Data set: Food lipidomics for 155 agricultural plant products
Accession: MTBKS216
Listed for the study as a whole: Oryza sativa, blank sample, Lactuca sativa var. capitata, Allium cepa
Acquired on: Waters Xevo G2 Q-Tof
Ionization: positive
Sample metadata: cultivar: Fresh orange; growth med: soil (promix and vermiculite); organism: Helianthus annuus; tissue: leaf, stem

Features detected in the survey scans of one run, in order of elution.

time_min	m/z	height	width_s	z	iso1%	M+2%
4.89	816.573	5.3e2	6	-	-	-
4.89	905.498	5.3e2	11	-	-	-
4.91	448.843	6.8e2	7	-	-	-
4.91	169.129	5.5e2	11	-	-	-
4.91	763.615	5.4e2	12	-	-	-
4.91	111.093	4.3e2	25	-	-	-
4.91	905.607	4.2e2	11	-	-	-
4.93	584.533	5.4e2	8	-	-	-
4.93	822.642	4.4e2	5	-	-	-
4.93	780.636	3.2e2	8	-	-	-
4.94	842.598	9.3e2	12	-	-	-
4.94	170.128	7.3e2	11	-	-	-
4.94	712.481	5.4e2	9	1	55	-
4.94	913.516	5.0e2	6	-	-	-
4.94	954.524	4.5e2	6	-	-	-
4.94	279.162	3.4e2	15	-	-	-
4.94	585.442	3.1e2	7	-	-	-
4.96	391.284	1.2e3	18	-	-	-
4.96	905.522	4.3e2	9	-	-	-
4.96	167.036	3.7e2	23	-	-	-
4.97	714.508	1.3e3	23	1	37	-
4.97	924.702	1.0e3	4	-	-	-
4.97	889.522	6.5e2	6	-	-	-
4.97	661.554	4.8e2	8	-	-	-
4.97	842.666	4.3e2	7	-	-	-
4.97	171.152	3.1e2	6	-	-	-
4.98	190.959	6.7e2	22	-	-	-
4.98	712.504	6.3e2	5	-	-	-
4.98	599.438	4.6e2	3	-	-	-
4.98	445.372	4.2e2	10	-	-	-
4.99	998.724	1.3e3	5	1	46	-
4.99	598.445	6.6e2	11	-	-	-
4.99	763.607	5.5e2	5	-	-	-
5.00	852.643	1.2e3	6	-	-	-
5.00	689.492	4.7e2	11	-	-	-
5.00	241.201	3.1e2	5	-	-	-
5.02	430.371	1.2e3	7	-	-	-
5.02	188.958	9.9e2	10	-	-	-
5.04	774.597	6.2e2	17	-	-	-
5.04	169.132	4.5e2	16	-	-	-
5.04	716.502	3.3e2	16	-	-	-
5.08	761.584	1.1e3	11	-	-	-
5.08	598.425	9.8e2	9	-	-	-
5.08	639.576	9.5e2	9	-	-	-
5.08	904.576	5.9e2	8	-	-	-
5.11	800.658	1.4e3	7	-	-	-
5.11	535.470	9.7e2	11	1	47	-
5.11	170.126	6.3e2	5	-	-	-
5.11	958.567	5.9e2	7	-	-	-
5.11	149.023	5.1e2	11	-	-	-
5.11	715.503	4.3e2	10	-	-	-
5.11	826.633	3.8e2	14	-	-	-
5.13	339.288	1.4e3	9	-	-	-
5.13	844.610	1.1e3	11	-	-	-
5.13	602.520	6.4e2	6	-	-	-
5.13	190.956	4.7e2	15	-	-	-
5.20	894.696	1.4e3	8	-	-	-
5.20	896.781	4.2e2	9	-	-	-
5.22	894.938	8.4e2	7	-	-	-
5.22	895.180	5.9e2	5	-	-	-
5.23	896.417	1.4e3	9	-	-	-
5.23	1340.326	1.3e3	9	-	-	-
5.25	893.170	6.1e2	9	-	-	-
5.25	910.553	5.7e2	7	-	-	-
5.27	981.539	6.8e2	6	-	-	-
5.27	1000.743	5.8e2	5	-	-	-
5.27	799.621	5.5e2	11	-	-	-
5.27	1566.017	3.2e2	8	-	-	-
5.30	612.484	8.9e2	10	-	-	-
5.30	568.426	7.9e2	6	-	-	-
5.30	915.532	6.0e2	9	1	58	48
5.30	761.597	5.4e2	15	-	-	-
5.30	874.576	3.4e2	14	-	-	-
5.33	1214.838	1.3e3	7	-	-	-
5.33	815.629	1.2e3	16	-	-	-
5.33	783.573	1.2e3	9	-	-	-
5.33	662.574	1.1e3	9	-	-	-
5.33	846.616	4.8e2	7	-	-	-
5.35	757.543	6.2e2	10	-	-	-
5.35	445.369	4.6e2	9	-	-	-
5.35	800.609	3.3e2	10	-	-	-
5.35	688.503	3.1e2	6	-	-	-
5.37	656.625	1.3e3	6	-	-	-
5.37	858.617	6.4e2	16	-	-	-
5.37	569.442	6.2e2	10	-	-	-
5.37	598.469	5.6e2	10	-	-	-
5.37	662.602	4.4e2	8	-	-	-
5.40	430.367	8.6e2	13	-	-	-
5.40	845.600	7.2e2	16	-	-	-
5.40	807.676	6.4e2	9	-	-	-
5.40	868.652	5.8e2	18	-	-	-
5.40	190.961	5.7e2	15	-	-	-
5.40	747.607	5.5e2	13	-	-	-
5.42	977.730	1.0e3	10	-	-	-
5.42	147.934	6.3e2	18	-	-	-
5.42	688.478	5.6e2	15	-	-	-
5.42	169.136	5.0e2	21	-	-	-
5.42	830.655	4.5e2	8	-	-	-
5.44	714.510	1.0e3	17	-	-	-
5.44	555.447	6.1e2	12	-	-	-
5.44	567.419	5.5e2	10	-	-	-
5.47	191.107	1.1e3	7	-	-	-
5.47	569.430	1.0e3	13	-	-	-
5.47	867.551	9.6e2	7	-	-	-
5.47	577.534	8.8e2	11	-	-	-
5.47	597.471	6.3e2	19	-	-	-
5.47	188.959	5.8e2	26	-	-	-
5.47	843.658	5.1e2	9	-	-	-
5.47	480.452	4.9e2	11	-	-	-
5.47	479.452	4.9e2	14	-	-	-
5.47	475.429	4.0e2	5	-	-	-
5.48	955.576	1.2e3	8	-	-	-
5.48	696.666	7.3e2	9	-	-	-
5.48	855.700	3.6e2	8	-	-	-
5.52	1044.755	6.3e2	11	-	-	-
5.52	859.591	4.7e2	15	-	-	-
5.55	603.533	1.1e3	10	-	-	-
5.55	1032.759	6.6e2	8	-	-	-
5.55	618.438	6.0e2	8	-	-	-
5.55	1008.543	4.2e2	7	-	-	-
5.58	533.459	8.5e2	6	-	-	-
5.60	952.601	1.2e3	12	-	-	-
5.60	692.525	8.2e2	4	-	-	-
5.60	981.520	3.7e2	7	-	-	-
5.62	551.419	1.4e3	11	-	-	-
5.62	784.576	8.6e2	18	-	-	-
5.62	716.515	5.9e2	11	-	-	-
5.62	778.516	5.7e2	7	-	-	-
5.62	710.487	3.2e2	5	-	-	-
5.64	563.500	1.2e3	6	-	-	-
5.64	915.562	1.1e3	8	1	53	-
5.64	397.378	1.1e3	8	-	-	-
5.64	874.570	6.5e2	5	-	-	-
5.64	391.272	5.5e2	11	-	-	-
5.64	392.287	4.4e2	9	-	-	-
5.64	858.599	4.4e2	12	-	-	-
5.64	1192.863	4.0e2	6	-	-	-
5.66	873.650	1.2e3	6	-	-	-
5.66	715.508	6.7e2	22	-	-	-
5.66	1045.788	5.4e2	4	-	-	-
5.68	712.488	1.0e3	15	1	59	-
5.68	1002.761	9.7e2	8	1	61	-
5.68	991.620	9.1e2	11	-	-	-
5.68	704.616	8.7e2	7	1	47	-
5.68	783.571	8.6e2	24	-	-	-
5.68	147.931	7.8e2	21	-	-	-
5.68	874.643	6.6e2	19	-	-	-
5.68	945.561	5.3e2	11	-	-	-
5.68	479.450	4.6e2	6	-	-	-
5.68	575.498	4.3e2	15	-	-	-
5.68	279.155	3.9e2	13	-	-	-
5.70	817.676	8.8e2	14	-	-	-
5.70	817.623	5.2e2	8	-	-	-
5.70	900.721	4.4e2	11	-	-	-
5.72	787.611	9.1e2	11	-	-	-
5.72	995.766	6.9e2	9	1	59	-
5.72	190.954	6.5e2	25	-	-	-
5.72	785.592	5.6e2	16	-	-	-
5.76	149.926	6.3e2	21	-	-	-
5.76	1004.769	6.2e2	9	-	-	-
5.76	665.586	4.3e2	6	-	-	-
5.76	717.526	3.3e2	10	-	-	-
5.77	780.552	1.4e3	42	-	-	-
5.77	783.589	7.4e2	15	-	-	-
5.77	841.636	6.7e2	11	-	-	-
5.79	628.584	6.8e2	9	-	-	-
5.79	169.132	6.2e2	12	-	-	-
5.81	896.673	8.6e2	7	-	-	-
5.81	778.537	6.3e2	21	-	-	-
5.81	836.613	4.0e2	8	-	-	-
5.83	761.598	7.6e2	8	-	-	-
5.83	992.618	4.0e2	5	-	-	-
5.84	935.582	1.1e3	9	1	64	-
5.84	170.130	8.2e2	32	-	-	-
5.84	448.835	6.0e2	8	2	68	-
5.84	845.684	4.8e2	13	-	-	-
5.84	392.291	3.1e2	13	-	-	-
5.86	783.556	6.4e2	6	-	-	-
5.86	535.502	5.6e2	3	-	-	-
5.86	429.377	5.0e2	11	-	-	-
5.88	832.720	1.4e3	6	-	-	-
5.88	712.483	1.0e3	9	-	-	-
5.88	874.630	9.9e2	13	-	-	-
5.88	565.519	9.3e2	9	-	-	-
5.88	892.516	5.0e2	5	-	-	-
5.88	802.655	4.8e2	5	-	-	-
5.88	792.561	3.2e2	21	-	-	-
5.90	551.423	1.3e3	15	-	-	-
5.90	781.559	8.1e2	18	-	-	-
5.90	582.548	6.4e2	12	-	-	-
5.90	841.682	5.5e2	7	-	-	-
5.90	978.772	4.3e2	9	-	-	-
5.90	118.085	3.6e2	25	-	-	-
5.92	188.956	1.1e3	8	-	-	-
5.92	149.023	8.3e2	26	-	-	-
5.92	858.614	6.3e2	25	-	-	-
5.92	839.661	6.1e2	6	-	-	-
5.92	424.792	3.5e2	22	-	-	-
5.92	597.490	3.4e2	12	-	-	-
5.94	724.688	1.4e3	9	-	-	-
5.94	125.108	3.2e2	27	-	-	-
5.94	167.032	3.2e2	25	-	-	-
5.97	840.667	1.2e3	16	-	-	-
5.97	425.289	1.1e3	9	2	35	-
5.97	786.572	7.3e2	9	-	-	-
5.97	845.610	5.3e2	21	-	-	-
6.00	383.366	1.4e3	9	-	-	-
6.00	897.678	5.9e2	12	-	-	-
6.00	611.479	5.4e2	13	-	-	-
6.00	1072.807	4.9e2	10	-	-	-
6.00	851.645	4.0e2	8	-	-	-
6.00	697.483	3.8e2	16	-	-	-
6.02	448.828	6.2e2	11	-	-	-
6.02	190.958	5.6e2	12	-	-	-
6.02	796.661	5.2e2	11	-	-	-
6.02	378.331	5.1e2	10	-	-	-
6.02	915.555	3.6e2	19	-	-	-
6.06	395.366	1.4e3	8	-	-	-
6.06	883.715	7.5e2	5	-	-	-
6.06	695.462	5.1e2	31	-	-	-
6.06	713.477	4.9e2	12	-	-	-
6.09	961.606	5.1e2	8	-	-	-
6.09	207.159	3.1e2	9	-	-	-
6.11	1030.786	1.4e3	6	-	-	-
6.11	712.499	1.3e3	24	-	-	-
6.11	688.496	1.2e3	23	-	-	-
6.11	758.550	1.1e3	14	-	-	-
6.11	778.527	5.7e2	9	-	-	-
6.11	871.923	5.2e2	10	-	-	-
6.11	429.365	3.7e2	19	-	-	-
6.13	872.728	1.4e3	11	-	-	-
6.13	870.610	1.1e3	15	-	-	-
6.13	716.525	9.1e2	24	-	-	-
6.15	797.668	1.1e3	7	-	-	-
6.15	692.511	6.4e2	9	-	-	-
6.15	926.715	5.3e2	8	-	-	-
6.15	874.730	4.8e2	11	-	-	-
6.18	823.674	7.6e2	7	-	-	-
6.18	188.953	3.4e2	11	-	-	-
6.20	896.673	8.1e2	18	-	-	-
6.20	760.562	4.3e2	7	-	-	-
6.20	792.541	3.4e2	11	-	-	-
6.23	716.512	9.8e2	19	-	-	-
6.23	844.603	7.6e2	9	-	-	-
6.23	883.679	6.0e2	15	-	-	-
6.23	710.476	4.6e2	19	-	-	-
6.25	854.658	1.0e3	9	1	31	-
6.25	715.515	7.0e2	22	-	-	-
6.25	756.571	6.0e2	17	-	-	-
6.25	778.532	5.7e2	8	-	-	-
6.25	575.503	5.7e2	24	1	47	-
6.25	1075.803	4.5e2	9	-	-	-
6.27	620.577	9.3e2	5	-	-	-
6.27	871.274	4.2e2	7	-	-	-
6.29	895.551	7.0e2	20	-	-	-
6.29	870.554	5.7e2	9	-	-	-
6.29	429.373	4.5e2	11	-	-	-
6.29	165.134	3.7e2	8	-	-	-
6.29	689.492	3.7e2	30	-	-	-
6.31	534.498	6.3e2	6	-	-	-
6.31	909.536	3.4e2	9	-	-	-
6.31	183.148	3.2e2	5	-	-	-
6.32	744.589	1.4e3	5	-	-	-
6.32	782.561	1.1e3	8	-	-	-
6.32	682.668	7.7e2	5	-	-	-
6.32	611.483	4.0e2	3	-	-	-
6.34	830.659	8.5e2	7	1	49	-
6.34	425.800	5.4e2	15	-	-	-
6.35	748.616	1.4e3	8	-	-	-
6.35	170.124	6.9e2	12	-	-	-
6.35	786.610	6.7e2	8	-	-	-
6.35	536.431	6.6e2	11	-	-	-
6.35	871.413	5.8e2	3	-	-	-
6.35	784.598	5.2e2	7	-	-	-
6.35	710.469	5.0e2	16	-	-	-
6.35	697.481	4.0e2	15	-	-	-
6.35	799.622	3.1e2	5	-	-	-
6.37	884.690	8.6e2	6	-	-	-
6.37	739.477	6.7e2	4	-	-	-
6.37	883.710	4.8e2	9	-	-	-
6.37	613.577	3.7e2	4	-	-	-
6.38	756.547	8.2e2	16	-	-	-
6.38	783.576	5.1e2	8	-	-	-
6.38	129.100	4.8e2	4	-	-	-
6.38	118.087	3.7e2	19	-	-	-
6.40	1056.801	9.3e2	9	1	42	-
6.40	846.722	8.0e2	10	-	-	-
6.40	780.033	5.8e2	7	-	-	-
6.40	461.369	4.4e2	8	-	-	-
6.40	429.366	3.3e2	7	-	-	-
6.42	695.651	1.3e3	8	-	-	-
6.42	1460.965	1.0e3	15	1	69	-
6.42	491.487	8.3e2	7	-	-	-
6.42	714.483	6.9e2	5	-	-	-
6.44	149.931	9.7e2	36	-	-	-
6.44	759.569	9.2e2	36	-	-	-
6.44	874.575	8.4e2	5	-	-	-
6.44	581.474	5.6e2	11	-	-	-
6.44	760.590	5.4e2	6	-	-	-
6.44	462.379	4.0e2	5	-	-	-
6.46	190.957	6.7e2	27	-	-	-
6.46	897.707	5.0e2	10	1	55	-
6.46	847.742	3.6e2	8	-	-	-
6.48	858.728	8.1e2	4	-	-	-
6.48	909.522	4.2e2	6	-	-	-
6.48	908.552	3.4e2	8	-	-	-
6.48	462.857	3.1e2	5	-	-	-
6.49	391.283	1.4e3	50	-	-	-
6.49	749.616	1.4e3	10	1	60	-
6.49	714.502	9.5e2	4	-	-	-
6.49	581.425	7.5e2	4	-	-	-
6.49	748.596	5.3e2	8	-	-	-
6.49	1055.770	5.1e2	6	1	72	-
6.49	582.443	3.5e2	10	-	-	-
6.50	782.573	1.2e3	9	-	-	-
6.50	1462.947	5.4e2	11	-	-	-
6.50	706.642	4.1e2	6	-	-	-
6.50	241.200	3.5e2	4	-	-	-
6.50	279.166	3.3e2	3	-	-	-
6.52	907.519	6.4e2	4	-	-	-
6.52	783.691	5.0e2	3	-	-	-
6.52	766.619	3.3e2	4	-	-	-
6.52	171.151	3.2e2	5	-	-	-
6.53	896.709	8.2e2	11	-	-	-
6.53	207.159	3.4e2	11	-	-	-
6.53	758.576	1.5e3	6	-	-	-
6.53	756.556	6.3e2	4	-	-	-
6.53	784.653	5.8e2	7	1	78	-
6.53	778.553	5.2e2	3	-	-	-
6.53	717.509	3.8e2	5	-	-	-
6.53	713.488	3.8e2	7	-	-	-
6.54	673.492	3.1e2	4	-	-	-
6.55	715.509	8.6e2	6	-	-	-
6.55	634.574	7.0e2	6	-	-	-
6.55	781.551	6.6e2	8	-	-	-
6.55	620.563	6.3e2	5	-	-	-
6.55	392.282	5.5e2	7	-	-	-
6.55	338.345	4.0e2	4	-	-	-
6.56	696.671	9.9e2	4	-	-	-
6.56	691.523	3.3e2	3	-	-	-
6.56	551.416	3.3e2	2	-	-	-
6.56	824.671	3.1e2	2	-	-	-
6.57	569.491	6.6e2	3	-	-	-
6.57	1095.013	3.8e2	4	-	-	-
6.57	634.588	3.8e2	5	-	-	-
6.57	1094.023	3.8e2	4	-	-	-
6.57	897.693	3.4e2	6	-	-	-
6.58	1038.777	4.8e2	2	-	-	-
6.58	783.571	4.6e2	4	-	-	-
6.58	1033.824	4.4e2	5	-	-	-
6.58	169.131	4.0e2	5	-	-	-
6.59	757.557	5.5e2	6	-	-	-
6.59	635.577	5.4e2	5	-	-	-
6.60	413.796	5.2e2	10	-	-	-
6.60	1461.931	4.2e2	3	-	-	-
6.60	761.595	3.5e2	4	-	-	-
6.61	1076.832	5.3e2	1	-	-	-
6.61	712.491	1.1e3	10	-	-	-
6.61	696.684	9.8e2	7	-	-	-
6.61	784.606	3.9e2	2	-	-	-
6.62	586.572	5.3e2	2	-	-	-
6.62	582.475	5.0e2	2	-	-	-
6.62	414.305	4.6e2	5	-	-	-
6.62	169.136	4.0e2	2	-	-	-
6.62	696.696	6.1e2	2	-	-	-
6.62	748.612	4.6e2	6	-	-	-
6.62	1039.818	4.0e2	2	-	-	-
6.62	111.087	4.0e2	4	-	-	-
6.62	1038.820	3.7e2	5	-	-	-
6.63	692.516	5.5e2	2	-	-	-
6.63	747.623	5.4e2	2	-	-	-
6.63	207.157	3.4e2	3	-	-	-
6.63	823.661	3.2e2	5	-	-	-
6.63	716.506	7.1e2	3	-	-	-
6.63	1279.876	4.9e2	2	-	-	-
6.63	1468.970	4.4e2	2	-	-	-
6.63	595.493	4.1e2	2	-	-	-
6.63	694.627	3.8e2	2	-	-	-
6.63	867.701	3.1e2	2	-	-	-
6.64	1465.006	9.4e2	4	-	-	-
6.64	581.467	7.1e2	4	-	-	-
6.64	597.495	5.2e2	3	-	-	-
6.64	786.593	5.2e2	2	1	52	-
6.64	566.441	5.1e2	2	-	-	-
6.64	888.773	4.8e2	1	-	-	-
6.64	785.581	3.8e2	3	-	-	-
6.64	882.703	3.8e2	2	-	-	-
6.64	688.491	7.9e2	7	-	-	-
6.64	1464.951	5.6e2	3	-	-	-
6.64	895.549	4.8e2	3	-	-	-
6.64	697.464	3.1e2	3	-	-	-
6.65	690.507	1.4e3	14	-	-	-
6.65	780.564	8.9e2	2	-	-	-
6.65	886.684	8.0e2	3	1	51	-
6.65	536.436	4.2e2	2	-	-	-
6.65	739.683	8.8e2	2	-	-	-
6.65	865.705	6.2e2	4	-	-	-
6.65	887.741	4.5e2	2	-	-	-
6.65	397.372	4.0e2	1	-	-	-
6.65	167.032	3.9e2	1	-	-	-
